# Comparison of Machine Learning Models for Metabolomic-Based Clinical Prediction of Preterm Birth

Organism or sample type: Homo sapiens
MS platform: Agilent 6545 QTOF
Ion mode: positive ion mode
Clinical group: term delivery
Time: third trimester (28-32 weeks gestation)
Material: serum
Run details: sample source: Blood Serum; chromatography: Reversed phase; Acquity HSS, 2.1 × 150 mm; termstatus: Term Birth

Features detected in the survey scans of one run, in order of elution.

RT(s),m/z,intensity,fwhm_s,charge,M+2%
742,140.068,2.3e3,4,-,-
742,417.197,1.6e3,3,1,-
742,513.352,1.3e3,4,-,-
742,539.368,1.1e3,4,1,-
742,511.335,1.1e3,5,-,-
742,509.320,9.1e2,5,-,-
742,467.371,8.2e2,14,-,-
742,557.378,2.1e3,5,-,-
742,541.384,1.3e3,4,1,24
743,485.321,2.3e3,4,-,-
744,429.153,1.6e3,6,1,-
744,536.398,1.6e3,5,-,-
744,568.564,1.0e3,9,-,-
745,737.443,3.0e3,3,1,9
746,521.308,2.1e3,4,1,-
746,381.203,1.8e3,5,1,40
746,544.383,8.4e2,3,-,-
746,140.995,2.0e3,5,-,-
746,101.964,1.0e3,5,-,-
747,139.987,1.9e3,6,-,-
747,126.967,1.3e3,4,-,-
747,141.983,8.6e2,5,-,-
747,143.959,5.9e3,4,-,-
747,99.968,2.6e3,5,-,-
747,145.954,2.6e3,5,-,-
748,451.301,3.7e3,4,1,-
748,548.393,2.1e3,3,1,-
748,340.164,1.4e3,9,-,-
748,520.361,1.1e3,3,1,-
749,547.298,9.9e2,3,1,-
749,473.283,8.3e2,2,-,-
749,343.221,1.6e3,3,1,-
749,951.562,1.4e3,6,1,-
749,435.270,1.3e3,4,1,-
749,140.067,2.8e3,6,-,-
749,507.363,2.5e3,3,1,-
749,398.263,1.2e3,3,-,-
749,707.374,9.7e2,3,-,-
749,441.295,9.2e2,5,-,-
749,577.404,9.1e2,5,-,-
